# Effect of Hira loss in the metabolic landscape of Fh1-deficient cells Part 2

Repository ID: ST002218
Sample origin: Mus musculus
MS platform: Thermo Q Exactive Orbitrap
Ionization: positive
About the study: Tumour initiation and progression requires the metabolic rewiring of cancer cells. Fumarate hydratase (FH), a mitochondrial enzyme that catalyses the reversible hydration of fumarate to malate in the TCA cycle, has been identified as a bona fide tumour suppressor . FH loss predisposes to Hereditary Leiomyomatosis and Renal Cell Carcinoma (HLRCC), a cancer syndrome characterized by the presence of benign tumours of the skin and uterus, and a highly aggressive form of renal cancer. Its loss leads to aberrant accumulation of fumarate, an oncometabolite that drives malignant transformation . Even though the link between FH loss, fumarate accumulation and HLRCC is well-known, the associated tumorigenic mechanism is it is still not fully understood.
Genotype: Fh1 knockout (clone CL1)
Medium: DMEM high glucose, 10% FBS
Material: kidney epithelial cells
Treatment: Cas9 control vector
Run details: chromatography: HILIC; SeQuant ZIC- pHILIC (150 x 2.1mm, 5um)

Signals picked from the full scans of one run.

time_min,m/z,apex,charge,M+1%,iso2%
13.52,779.427,9.7e5,-,-,-
13.52,659.747,4.0e5,-,-,-
13.52,285.069,3.7e5,-,-,-
13.52,612.623,1.9e5,-,-,-
13.54,249.071,8.6e5,-,-,-
13.54,744.953,1.3e5,-,-,-
13.56,142.939,3.4e5,-,-,-
13.56,271.053,2.0e5,-,-,-
13.56,262.888,1.7e5,-,-,-
13.58,330.073,2.6e5,-,-,-
13.58,709.802,1.9e5,-,-,-
13.58,709.970,1.7e5,-,-,-
13.58,660.210,1.5e5,-,-,-
13.58,187.000,1.4e5,-,-,-
13.60,857.469,2.9e5,-,-,-
13.63,711.056,1.9e5,-,-,-
13.65,716.557,1.6e5,-,-,-
13.65,780.155,1.5e5,-,-,-
13.67,779.701,1.1e6,-,-,-
13.67,857.869,1.4e5,-,-,-
13.69,214.647,2.7e5,-,-,-
13.69,212.129,2.6e5,-,-,-
13.69,212.064,2.5e5,-,-,-
13.69,317.041,1.5e5,-,-,-
13.71,295.059,7.4e5,-,-,-
13.71,659.515,2.1e5,-,-,-
13.71,706.655,2.1e5,-,-,-
13.71,212.112,1.9e5,-,-,-
13.71,710.138,1.5e5,-,-,-
13.73,98.984,7.8e5,-,-,-
13.73,857.671,3.0e5,-,-,-
13.73,612.622,2.3e5,-,-,-
13.73,715.309,1.9e5,-,-,-
13.73,523.971,1.6e5,-,-,-
13.73,604.921,1.4e5,-,-,-
13.73,705.796,1.3e5,-,-,-
13.75,506.958,8.8e5,1,15,-
13.75,659.670,4.1e5,-,-,-
13.75,310.009,2.0e5,-,-,-
13.75,129.066,1.3e5,-,-,-
13.77,444.031,1.1e6,1,12,-
13.77,185.128,6.3e5,-,-,-
13.77,659.593,2.6e5,-,-,-
13.77,212.181,1.9e5,-,-,-
13.77,212.066,1.7e5,-,-,-
13.80,369.249,1.3e6,1,23,-
13.82,857.269,3.4e5,-,-,-
13.82,212.081,3.0e5,-,-,-
13.82,528.940,2.5e5,-,-,-
13.82,547.971,1.9e5,-,-,-
13.82,612.908,1.2e5,-,-,-
13.84,606.084,2.9e5,-,-,-
13.84,254.033,1.9e5,-,-,-
13.86,881.491,1.8e5,-,-,-
13.86,466.013,1.7e5,-,-,-
13.86,702.899,1.3e5,-,-,-
13.86,715.892,1.2e5,-,-,-
13.90,793.495,2.7e5,-,-,-
13.96,139.018,2.3e5,-,-,-
13.96,212.179,1.7e5,-,-,-
14.05,372.035,4.1e5,-,-,-
14.05,617.697,1.3e5,-,-,-
14.07,243.158,1.1e6,2,15,-
14.07,659.901,2.5e5,-,-,-
14.07,835.310,2.0e5,-,-,-
14.07,612.622,1.6e5,-,-,-
14.07,172.133,1.2e5,-,-,-
14.09,483.992,1.3e6,-,-,-
14.09,464.081,1.0e6,1,17,-
14.09,306.075,1.5e5,-,-,-
14.09,139.050,1.2e5,-,-,-
14.11,881.602,2.3e5,-,-,-
14.11,831.364,2.0e5,-,-,-
14.11,884.898,1.6e5,-,-,-
14.11,295.059,1.3e5,-,-,-
14.13,212.091,1.1e6,-,-,-
14.13,847.196,2.4e5,-,-,-
14.13,881.717,1.8e5,-,-,-
14.13,468.066,1.5e5,-,-,-
14.13,793.445,1.4e5,-,-,-
14.15,635.189,8.0e5,1,25,-
14.15,137.064,5.3e5,-,-,-
14.15,151.096,2.6e5,-,-,-
14.15,566.044,2.0e5,-,-,-
14.15,884.683,1.5e5,-,-,-
14.15,864.125,1.4e5,-,-,-
14.17,212.078,2.3e5,-,-,-
14.17,830.863,2.1e5,-,-,-
14.17,94.065,2.0e5,-,-,-
14.17,484.995,1.4e5,-,-,-
14.17,93.057,1.4e5,-,-,-
14.17,174.124,1.3e5,-,-,-
14.17,224.128,1.2e5,-,-,-
14.17,154.086,1.2e5,-,-,-
14.22,755.662,2.1e5,-,-,-
14.24,505.975,2.5e5,-,-,-
14.24,137.058,1.9e5,-,-,-
14.26,137.087,4.1e5,-,-,-
14.26,617.823,2.4e5,2,81,-
14.26,835.364,1.8e5,-,-,-
